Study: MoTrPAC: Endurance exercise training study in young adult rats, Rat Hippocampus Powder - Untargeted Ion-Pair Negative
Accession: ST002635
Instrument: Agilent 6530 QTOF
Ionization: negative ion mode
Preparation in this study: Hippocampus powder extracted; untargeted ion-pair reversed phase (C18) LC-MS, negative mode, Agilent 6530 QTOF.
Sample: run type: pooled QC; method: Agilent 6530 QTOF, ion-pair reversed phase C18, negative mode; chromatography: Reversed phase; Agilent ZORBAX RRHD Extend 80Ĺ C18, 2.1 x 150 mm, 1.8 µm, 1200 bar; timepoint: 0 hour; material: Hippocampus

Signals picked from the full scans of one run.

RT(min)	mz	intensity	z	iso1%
15.61	571.337	5.5e3	1	41
15.63	907.677	9.8e3	1	57
15.65	788.582	8.9e3	1	57
15.65	774.566	8.8e3	1	52
15.65	568.362	6.1e3	1	45
15.66	279.234	1.8e6	1	19
15.66	581.456	3.8e5	1	39
15.66	559.474	2.8e5	1	40
15.66	663.459	9.3e4	1	42
15.66	883.677	6.8e4	1	62
15.66	965.680	2.9e4	1	67
15.66	666.433	2.9e4	1	46
15.66	124.984	2.4e4	-	-
15.66	745.462	2.3e4	1	42
15.66	748.436	1.4e4	1	41
15.66	461.145	1.3e4	1	18
15.66	1047.683	8.9e3	1	69
15.66	462.300	8.4e3	1	27
15.66	827.463	6.7e3	1	43
15.66	1185.899	5.2e3	1	91
15.66	751.411	4.4e3	1	42
15.68	361.236	1.3e5	1	24
15.68	364.211	1.2e5	1	20
15.68	443.240	2.9e4	1	27
15.68	446.214	2.4e4	1	25
15.68	525.243	1.2e4	1	29
15.68	610.220	4.9e3	1	32
15.68	830.439	4.8e3	1	60
15.68	968.662	4.6e3	1	74
15.70	609.525	6.4e3	1	46
15.70	327.197	5.5e3	-	-
15.71	528.217	1.1e4	-	-
15.71	449.189	1.0e4	-	-
15.71	531.191	6.9e3	1	28
15.73	631.471	3.6e4	1	47
15.73	713.474	8.0e3	1	47
15.73	933.694	6.9e3	1	63
15.75	329.249	1.0e5	1	24
15.75	414.226	2.2e4	1	23
15.75	411.252	1.4e4	1	30
15.75	716.449	6.7e3	1	43
15.75	681.487	5.9e3	1	45
15.75	480.310	4.8e3	1	36
15.76	802.597	9.0e3	1	47
15.76	540.367	6.7e3	1	27
15.76	543.342	5.5e3	1	35
15.76	569.456	5.0e3	1	45
15.76	805.439	4.3e3	1	40
15.78	852.611	4.5e3	1	58
15.80	585.352	5.4e4	1	29
15.80	582.378	3.9e4	1	30
15.80	267.233	2.1e4	1	22
15.80	670.330	1.1e4	-	-
15.80	349.236	7.6e3	-	-
15.81	61.989	9.0e4	-	-
15.81	415.307	7.7e3	1	24
15.81	352.211	6.2e3	1	24
15.81	741.809	6.2e3	-	-
15.81	667.355	5.1e3	1	42
15.81	571.854	4.6e3	-	-
15.83	59.015	1.1e4	-	-
15.85	389.298	1.1e4	-	-
15.86	911.764	6.1e3	1	11
15.88	996.742	6.6e3	-	-
15.88	1166.696	6.1e3	1	12
15.90	472.230	5.3e3	1	28
15.90	569.358	4.9e3	1	50
15.90	656.832	4.7e3	-	-
15.91	305.249	4.8e4	1	25
15.91	390.227	1.6e4	1	20
15.91	387.252	1.3e4	1	29
15.91	826.787	6.6e3	-	-
15.91	1081.719	6.3e3	-	-
15.91	469.255	4.8e3	-	-
15.91	472.004	4.5e3	-	-
15.91	633.487	4.4e3	-	-
15.93	905.198	4.3e3	1	24
15.94	565.287	1.3e4	1	29
15.94	650.265	5.6e3	1	35
15.94	389.308	4.6e3	-	-
15.94	735.242	4.4e3	1	39
15.94	820.220	4.2e3	-	-
15.96	480.310	6.1e4	1	24
15.96	562.313	8.2e3	1	36
15.96	828.612	7.2e3	1	57
15.98	840.285	1.8e4	1	41
15.98	755.308	1.4e4	1	29
15.98	925.263	1.4e4	1	28
15.98	1193.693	1.2e4	1	59
15.98	1010.240	9.7e3	1	32
15.98	415.307	8.8e3	1	23
15.98	1003.674	7.2e3	1	73
15.98	1095.217	7.0e3	1	33
15.98	746.385	5.7e3	1	42
15.98	1180.195	5.1e3	1	37
15.98	568.363	4.2e3	-	-
15.99	582.378	3.3e5	1	31
15.99	585.353	2.6e5	1	28
15.99	670.330	2.9e4	1	32
15.99	1108.716	2.9e4	1	61
15.99	664.381	2.8e4	1	36
15.99	667.356	2.6e4	1	35
15.99	1105.742	1.0e4	1	64
15.99	749.359	7.2e3	1	37
15.99	508.341	5.6e3	1	31
15.99	752.334	5.5e3	1	43
16.01	611.526	8.4e3	1	43
16.03	778.598	2.2e5	1	46
16.03	863.576	1.7e4	1	45
16.03	1056.819	1.1e4	1	78
16.03	583.470	1.1e4	1	37
16.03	945.578	7.7e3	1	51
16.04	860.600	4.3e4	1	47
16.04	1138.821	6.7e3	1	60
16.06	255.234	1.7e6	1	17
16.06	511.474	3.5e5	1	35
16.06	533.456	2.3e5	1	36
16.06	337.236	1.1e5	1	22
16.06	615.458	5.8e4	1	41
16.06	811.677	3.1e4	1	57
16.06	419.239	2.8e4	1	27
16.06	893.680	1.5e4	1	52
16.06	942.603	7.6e3	1	47
16.06	586.220	5.0e3	1	31
16.06	782.440	4.2e3	1	68
16.08	340.211	9.6e4	1	18
16.08	422.214	2.5e4	1	20
16.08	618.434	1.8e4	1	36
16.08	697.461	1.7e4	1	42
16.08	501.243	1.1e4	1	28
16.08	700.436	8.0e3	1	45
16.08	507.192	6.3e3	1	24
16.08	437.145	6.3e3	1	22
16.08	975.683	6.0e3	1	61
16.08	583.246	4.7e3	1	33
16.09	504.217	1.1e4	1	28
16.09	425.189	7.0e3	1	25
16.09	589.195	4.1e3	1	28
16.13	559.471	7.9e4	1	34
16.13	537.489	6.6e4	1	37
16.13	641.474	1.7e4	1	40
16.13	863.709	9.6e3	1	58
16.13	644.448	7.6e3	1	49
16.13	609.486	5.7e3	-	-
16.13	889.591	5.1e3	1	46
16.13	723.477	5.1e3	1	43
16.13	945.710	4.1e3	-	-
16.14	804.613	4.7e4	1	50
16.14	886.615	9.6e3	1	52
16.16	331.265	7.7e4	1	26
16.16	326.194	3.0e4	-	-
16.16	413.267	8.2e3	1	27
16.16	416.242	7.9e3	1	28
16.18	281.249	2.4e6	1	19
16.18	635.502	3.6e4	1	51
16.18	445.255	3.4e4	1	26
16.18	463.160	1.3e4	1	25
16.18	939.740	9.1e3	1	65
16.18	717.506	8.9e3	1	52
16.18	1021.741	4.9e3	1	63
16.19	563.506	4.8e5	1	41
16.19	585.487	3.8e5	1	39
16.19	667.490	9.2e4	1	45
16.19	889.725	5.6e4	1	66
16.19	971.728	2.6e4	1	60
16.19	749.493	2.4e4	1	53
16.19	1053.731	8.6e3	1	65
16.19	831.496	6.3e3	1	50
16.19	609.262	4.6e3	-	-
16.21	363.252	1.5e5	1	23
16.21	448.230	3.0e4	1	25
16.21	670.465	2.9e4	1	39
16.21	527.258	1.3e4	1	30
16.21	834.471	5.5e3	1	49
16.21	755.444	4.7e3	1	37
16.23	366.227	1.5e5	1	20
16.23	752.468	1.4e4	1	46
16.23	533.208	7.1e3	1	33
16.23	611.544	5.8e3	1	50
16.23	615.211	5.0e3	1	28
16.23	974.710	4.4e3	1	60
16.24	530.233	1.3e4	1	28
16.24	451.204	1.3e4	1	27
16.24	612.236	6.7e3	1	30
16.29	464.315	1.9e4	1	30
16.29	549.293	4.7e3	1	24
16.31	573.487	6.8e3	1	36
16.31	551.505	5.0e3	1	38
16.33	269.249	1.5e4	1	19
16.33	351.252	5.7e3	1	32
16.33	354.227	4.3e3	-	-
16.39	445.368	1.1e4	1	30
16.39	389.308	7.4e3	-	-
16.41	307.264	7.4e4	1	22
16.41	389.268	1.9e4	1	24
16.43	392.242	2.0e4	1	23
16.43	637.519	8.9e3	1	47
16.43	471.269	8.8e3	1	31
16.43	474.246	6.8e3	1	28
16.44	470.261	8.6e3	-	-
